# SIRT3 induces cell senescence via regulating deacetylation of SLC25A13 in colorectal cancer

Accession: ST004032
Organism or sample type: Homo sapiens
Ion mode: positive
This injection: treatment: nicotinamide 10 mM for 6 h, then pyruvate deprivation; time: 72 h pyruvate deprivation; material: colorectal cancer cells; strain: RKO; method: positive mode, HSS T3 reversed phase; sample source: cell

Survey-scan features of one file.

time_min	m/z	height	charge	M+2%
8.55	214.1065	5.6e5	-	-
8.55	257.0983	5.3e5	-	-
8.55	217.1063	5.2e5	-	-
8.55	144.1014	5.0e5	-	-
8.55	172.0961	4.8e5	-	-
8.55	138.0908	4.6e5	-	-
8.56	190.1066	5.6e5	-	-
8.56	991.3057	4.9e5	-	-
8.58	274.1636	8.7e5	-	-
8.58	451.2165	7.6e5	-	-
8.58	286.1817	4.2e5	-	-
8.58	260.1845	4.0e5	-	-
8.58	332.1798	4.0e5	-	-
8.58	145.0854	3.8e5	-	-
8.60	288.1792	2.0e6	-	-
8.60	313.1530	7.4e5	-	-
8.60	305.0786	5.5e5	-	-
8.60	247.0736	4.3e5	-	-
8.61	112.0756	5.7e6	1	-
8.63	238.0707	2.5e6	-	-
8.63	414.2466	1.1e6	-	-
8.63	349.1047	7.6e5	-	-
8.63	186.1117	7.3e5	-	-
8.63	246.0784	3.5e5	-	-
8.64	276.1251	9.6e5	-	-
8.64	303.6878	4.1e5	-	-
8.66	381.0987	3.0e6	2	-
8.66	111.0390	1.4e6	-	-
8.66	502.1831	8.6e5	1	-
8.66	382.0962	4.4e5	-	-
8.66	167.0121	3.5e5	-	-
8.68	243.1328	1.5e6	-	-
8.68	202.1065	6.9e5	-	-
8.68	300.2154	5.4e5	-	-
8.68	303.4370	5.2e5	2	-
8.69	464.2041	3.9e5	-	-
8.71	149.0227	3.2e6	-	-
8.71	260.1844	1.4e6	-	-
8.71	174.0543	4.3e5	-	-
8.72	171.0981	7.4e5	-	-
8.72	113.0959	6.4e5	-	-
8.72	149.1166	4.7e5	-	-
8.74	429.2335	6.4e5	-	-
8.74	235.0967	5.6e5	-	-
8.74	185.1065	4.7e5	-	-
8.74	991.2421	3.9e5	-	-
8.76	183.1848	4.3e5	-	-
8.76	231.1217	3.7e5	-	-
8.77	453.3413	1.8e6	1	-
8.77	170.1168	1.4e6	-	-
8.77	188.1273	1.2e6	-	-
8.77	210.1090	8.9e5	-	-
8.77	180.0647	6.3e5	-	-
8.77	142.1221	5.6e5	-	-
8.77	137.0263	4.2e5	-	-
8.77	190.0490	4.2e5	-	-
8.79	174.0212	4.7e6	1	-
8.79	167.0332	2.6e6	1	-
8.79	126.0910	2.0e6	-	-
8.79	475.3233	6.2e5	-	-
8.79	227.1743	5.9e5	-	-
8.79	372.2364	4.2e5	-	-
8.79	105.0335	3.4e5	-	-
8.81	172.0055	5.0e6	-	-
8.81	186.1481	1.6e6	-	-
8.81	439.0993	5.9e5	1	-
8.81	169.0852	4.5e5	-	-
8.81	216.1218	4.0e5	-	-
8.82	321.5970	1.0e6	2	-
8.82	182.1896	7.0e5	-	-
8.82	184.0597	6.9e5	-	-
8.82	786.1596	4.2e5	1	-
8.82	242.0648	3.8e5	-	-
8.84	229.0268	4.6e5	-	-
8.87	248.0576	3.3e6	-	-
8.87	270.0393	1.0e6	-	-
8.87	241.2025	9.8e5	-	-
8.87	156.0649	5.5e5	-	-
8.89	183.1008	7.4e5	-	-
8.89	348.0687	7.1e5	-	-
8.90	651.1257	4.3e5	-	-
8.90	474.2674	3.7e5	-	-
8.92	546.3295	5.3e5	-	-
8.94	336.1648	2.5e6	1	-
8.95	116.1068	2.9e6	-	-
8.95	284.0547	5.3e5	-	-
8.98	174.1117	1.1e6	-	-
8.98	111.5216	3.5e5	-	-
9.00	91.0544	1.5e6	-	-
9.00	476.1229	5.9e5	-	-
9.02	288.1791	7.9e5	-	-
9.02	110.5216	5.0e5	-	-
9.03	472.1726	1.1e6	-	-
9.03	714.7226	6.9e5	-	-
9.03	204.1221	5.8e5	-	-
9.03	157.0853	4.3e5	-	-
9.03	199.1321	4.3e5	-	-
9.05	515.1671	9.7e5	1	-
9.05	204.1045	5.7e5	-	-
9.05	228.1220	4.9e5	-	-
9.08	314.1271	3.7e6	1	-
9.08	174.1845	3.3e6	-	-
9.08	277.0670	6.4e5	-	-
9.08	186.1117	4.5e5	-	-
9.10	287.2137	5.9e6	1	-
9.10	143.1173	4.5e6	-	-
9.10	376.1882	1.1e6	-	-
9.10	317.1878	7.9e5	-	-
9.10	398.1702	5.4e5	-	-
9.10	396.1568	5.3e5	-	-
9.10	110.5216	5.0e5	-	-
9.10	130.1586	5.0e5	-	-
9.10	377.1437	5.0e5	-	-
9.11	547.2771	7.2e5	-	-
9.11	262.2364	5.1e5	-	-
9.11	462.1882	4.6e5	-	-
9.11	155.1060	4.0e5	-	-
9.11	917.3094	3.7e5	-	-
9.13	274.1420	1.5e6	2	-
9.13	287.6368	7.4e5	-	-
9.15	172.1324	5.9e5	-	-
9.15	245.1372	4.2e5	-	-
9.15	220.0629	3.8e5	-	-
9.15	285.1294	3.5e5	-	-
9.15	917.1552	3.5e5	-	-
9.16	234.2053	2.1e6	-	-
9.16	440.1465	1.3e6	1	-
9.16	129.0906	3.5e5	-	-
9.16	851.7880	3.4e5	-	-
9.18	123.0801	7.5e5	-	-
9.20	141.0540	4.3e5	-	-
9.20	213.0513	3.5e5	-	-
9.20	318.1896	3.5e5	-	-
9.21	123.0438	8.5e5	-	-
9.21	227.1532	4.9e5	-	-
9.21	659.5898	3.5e5	-	-
9.23	352.1308	2.3e6	-	-
9.23	321.1292	2.3e6	1	-
9.23	299.1474	2.1e6	1	-
9.23	208.0959	8.4e5	-	-
9.23	251.1841	6.6e5	-	-
9.23	574.2829	6.3e5	-	-
9.23	331.1070	6.0e5	-	-
9.23	165.0751	5.2e5	-	-
9.23	316.1739	3.6e5	-	-
9.25	454.1621	1.3e6	-	-
9.25	135.0799	1.0e6	-	-
9.25	273.1659	6.7e5	-	-
9.25	287.1451	5.9e5	-	-
9.25	316.2831	4.3e5	-	-
9.25	265.1632	4.1e5	-	-
9.25	238.1063	3.7e5	-	-
9.29	218.1377	9.5e5	-	-
9.29	315.6604	6.7e5	-	-
9.31	140.1064	4.8e5	-	-
9.31	315.1421	4.6e5	-	-
9.34	345.2189	3.2e6	1	-
9.34	173.1132	1.1e6	-	-
9.34	318.2986	6.6e5	-	-
9.34	427.1511	5.9e5	-	-
9.34	651.0487	4.7e5	-	-
9.36	273.0895	5.0e5	-	-
9.36	460.1184	4.5e5	-	-
9.38	206.0802	1.5e6	-	-
9.38	402.2036	1.2e6	-	-
9.38	424.1853	8.7e5	-	-
9.38	120.0441	3.4e5	-	-
9.39	160.0419	2.0e6	-	-
9.39	375.0966	1.4e6	1	-
9.39	284.1168	1.3e6	-	-
9.39	114.1093	8.4e5	-	-
9.39	335.1041	7.0e5	-	-
9.39	114.0370	4.9e5	-	-
9.39	210.1843	4.4e5	-	-
9.39	779.8783	4.1e5	-	-
9.41	91.0543	1.1e6	-	-
9.41	143.1028	6.6e5	-	-
9.41	952.5119	3.4e5	-	-
9.43	179.0629	2.7e6	-	-
9.44	317.3146	1.4e6	-	-
9.44	779.7876	6.9e5	-	-
9.44	227.2106	5.3e5	-	-
9.44	424.1513	3.9e5	-	-
9.44	769.2369	3.8e5	-	-
9.46	270.2163	6.4e5	-	-
9.46	310.2085	6.1e5	-	-
9.47	450.1672	4.3e5	-	-
9.47	714.4712	3.9e5	-	-
9.49	693.6894	2.1e6	3	-
9.49	128.1066	8.6e5	-	-
9.49	132.0763	3.8e5	-	-
9.52	500.2401	6.4e5	-	-
9.52	142.1221	4.9e5	-	-
9.54	176.0698	5.3e5	-	-
9.54	313.1606	3.8e5	-	-
9.54	403.0904	3.8e5	-	-
9.56	110.5216	7.7e5	-	-
9.56	211.1319	5.5e5	-	-
9.59	544.2298	1.1e6	-	-
9.59	188.2001	4.9e5	-	-
9.59	219.1369	3.5e5	-	-
9.61	198.1480	1.0e6	-	-
9.61	232.1685	9.6e5	-	-
9.61	216.1584	7.4e5	-	-
9.61	238.1401	5.6e5	-	-
9.62	149.0227	4.3e6	1	-
9.62	163.0382	3.8e6	1	-
9.62	181.0487	1.2e6	-	-
9.62	156.0204	6.7e5	-	-
9.64	217.1061	1.7e6	-	-
9.64	111.0803	1.5e6	-	-
9.64	239.0878	1.2e6	-	-
9.64	153.0903	6.4e5	-	-
9.64	171.1008	6.2e5	-	-
9.64	173.0803	4.8e5	-	-
9.65	114.0732	1.6e6	-	-
9.65	102.0339	1.1e6	-	-
9.65	714.9724	4.0e5	-	-
9.65	199.0891	3.9e5	-	-
9.67	163.1321	1.7e6	-	-
9.67	247.2392	7.7e5	-	-
9.67	687.6859	5.1e5	3	-
9.67	228.2312	4.4e5	-	-
9.67	779.2395	3.9e5	-	-
9.69	185.1138	1.0e6	-	-
9.70	309.2255	8.5e5	-	-
9.70	286.1634	5.8e5	-	-
9.70	331.2074	5.6e5	-	-
9.70	857.4638	4.3e5	-	-
9.70	139.0173	3.7e5	-	-
9.72	290.2674	2.5e6	-	-
9.72	472.2885	9.6e5	-	-
9.72	333.3094	5.6e5	-	-
9.73	158.1897	8.3e5	-	-
9.73	345.1867	4.7e5	-	-
9.75	456.1235	6.0e5	-	-
9.75	323.2048	3.5e5	-	-
9.77	146.0594	1.6e6	-	-
9.77	194.6161	7.8e5	-	-
9.78	388.2244	1.1e6	1	-
9.78	150.0907	6.9e5	-	-
9.80	244.2259	3.0e6	-	-
9.80	471.3044	8.1e5	-	-
9.80	216.2312	3.6e5	-	-
9.82	219.1734	7.0e5	-	-
9.82	403.0904	4.9e5	-	-
9.82	779.3327	3.9e5	-	-
9.82	210.1115	3.5e5	-	-
9.83	202.1615	1.3e6	-	-
9.83	146.0361	5.6e5	-	-
9.85	110.5216	7.0e5	-	-
9.85	185.1351	3.9e5	-	-
9.85	152.0560	3.5e5	-	-
9.86	172.2052	1.0e6	-	-
9.86	167.1060	5.5e5	-	-
9.86	705.1350	3.6e5	-	-
9.88	714.8899	4.8e5	-	-
9.88	316.2831	4.5e5	-	-
9.90	558.2454	4.7e6	1	-
9.90	526.2195	4.7e5	-	-
9.90	202.0524	4.6e5	-	-
9.90	211.1683	3.8e5	-	-
9.93	183.0773	1.7e6	-	-
9.93	98.9842	1.6e6	-	-
9.93	230.2468	7.2e5	-	-
9.93	129.1270	5.7e5	-	-
9.93	302.3039	4.5e5	-	-
9.95	452.1828	4.8e5	-	-
9.96	260.2572	1.7e6	-	-
9.96	484.1547	6.9e5	1	-
9.98	110.5216	7.4e5	-	-
9.98	293.1037	5.0e5	-	-
9.98	659.8991	3.7e5	-	-
10.00	225.0140	4.9e5	-	-
10.00	186.2208	4.2e5	-	-
10.00	857.4658	3.4e5	-	-
10.01	212.1635	2.6e6	1	-
10.01	230.1740	1.9e6	1	-
10.01	252.1557	1.3e6	-	-
10.01	714.6383	4.2e5	-	-
10.01	170.0804	4.1e5	-	-
10.03	110.5215	7.9e5	-	-
10.03	604.3232	4.7e5	-	-
10.03	659.8204	4.5e5	-	-
10.03	304.1066	3.5e5	-	-
10.04	193.1303	1.2e6	-	-
10.04	359.2344	9.9e5	1	-
10.04	89.5069	9.6e5	-	-
10.04	180.1210	6.8e5	-	-
10.04	89.0711	5.1e5	-	-
10.04	172.1455	4.6e5	-	-
10.04	281.1369	4.0e5	-	-
10.06	257.2210	2.5e6	1	-
10.06	279.2028	1.3e6	-	-
10.06	240.1946	4.2e5	-	-
10.06	134.0629	3.6e5	-	-
10.08	144.1377	7.6e5	-	-
10.08	705.3028	3.4e5	-	-
10.09	269.1999	1.6e6	1	-
10.09	425.1354	1.2e6	-	-
10.11	340.1560	4.8e6	1	-
10.11	372.1820	1.5e6	-	-
10.11	195.1596	8.9e5	-	-
10.11	345.3092	4.9e5	-	-
10.11	304.2830	3.7e5	-	-
10.13	152.0158	4.3e6	-	-
10.14	238.1766	1.5e6	-	-
10.14	198.1843	1.3e6	1	-
10.14	181.1578	6.3e5	-	-
10.14	163.1474	4.4e5	-	-
10.14	461.1782	4.3e5	-	-
10.14	187.0640	3.8e5	-	-
10.17	307.1093	4.6e5	-	-
10.17	200.1636	4.6e5	-	-
10.17	367.2671	3.6e5	-	-
10.19	139.1112	5.5e5	-	-
10.19	112.5194	3.7e5	-	-
10.21	585.3348	8.0e5	-	-
10.21	123.1165	6.0e5	-	-
10.21	714.5552	4.9e5	-	-
10.22	296.2547	2.7e6	-	-
10.22	256.2625	2.1e6	-	-
10.22	599.3120	5.9e5	-	-
10.22	132.0651	5.2e5	-	-
10.24	260.1671	2.2e6	-	-
10.24	178.0347	1.4e6	-	-
10.24	110.5216	8.9e5	-	-
10.24	131.0527	6.4e5	-	-
10.24	528.2351	6.0e5	-	-
10.24	88.0217	5.9e5	-	-
10.25	367.1304	4.7e6	1	-
10.25	301.2831	1.1e6	-	-
10.25	159.0645	5.2e5	-	-
10.25	714.8880	4.9e5	-	-
10.27	334.2933	3.1e6	-	-
10.27	362.3245	2.0e6	-	-
10.27	466.1985	1.5e6	-	-
10.27	114.0731	9.6e5	-	-
10.27	231.2445	7.9e5	-	-
10.27	212.2364	5.6e5	-	-
10.27	79.0420	4.5e5	-	-
10.27	117.9592	3.6e5	-	-
10.29	331.2825	1.5e6	-	-
10.29	440.3016	1.1e6	-	-
10.29	96.8414	8.7e5	-	-
10.29	482.3112	3.6e5	-	-
10.30	624.3923	8.2e5	-	-
10.30	1048.5686	6.5e5	-	-
10.30	242.2462	5.8e5	-	-
10.32	839.6574	1.8e6	-	-
10.32	839.4571	1.8e6	-	-
10.32	1049.0702	1.5e6	-	-
10.32	316.2829	1.1e6	-	-
10.32	1049.5721	9.4e5	-	-
10.32	840.0588	8.1e5	-	-
10.33	1048.8199	2.0e6	2	-
10.33	714.6387	4.3e5	-	-
10.33	297.1319	3.9e5	-	-
10.35	331.2475	5.4e6	1	-
10.35	114.0370	3.2e6	-	-
10.35	254.2465	2.9e6	1	-
10.35	352.1307	1.3e6	-	-
10.35	373.0599	1.0e6	-	-
10.35	215.5286	8.2e5	-	-
10.35	302.2133	6.3e5	-	-
10.35	714.5549	4.3e5	-	-
10.35	217.1424	3.8e5	-	-
10.36	288.2518	1.6e6	-	-
10.36	839.8583	1.3e6	-	-
10.36	839.2563	1.3e6	-	-
10.36	110.5216	9.6e5	-	-
10.36	380.1619	9.5e5	-	-
10.36	236.0417	8.6e5	-	-
10.36	307.1095	4.6e5	-	-
10.38	529.3683	4.5e6	1	-
10.38	224.1270	2.3e6	1	-
10.38	313.2720	1.0e6	-	-
10.38	265.1879	8.3e5	-	-
10.38	460.2774	7.4e5	1	-
10.38	159.1162	3.7e5	-	-
10.40	198.1843	4.3e6	-	-
10.40	180.1738	3.0e6	1	-
10.40	289.2471	2.1e6	1	-
10.40	163.1473	9.9e5	-	-
10.40	208.1686	9.8e5	-	-
10.40	282.1451	8.7e5	-	-
10.40	181.1578	8.4e5	-	-
10.40	209.1526	5.3e5	-	-
10.40	276.2308	5.0e5	-	-
10.40	256.1318	4.7e5	-	-
10.41	382.1522	1.4e6	-	-
10.41	500.1826	1.4e6	1	-
10.41	245.1736	9.2e5	-	-
10.41	509.3544	8.7e5	-	-
10.41	227.1631	5.6e5	-	-
10.41	170.0804	3.5e5	-	-
10.41	115.0751	3.4e5	-	-
10.43	295.2253	4.1e5	-	-
10.43	121.1009	3.7e5	-	-
10.43	604.3227	3.6e5	-	-
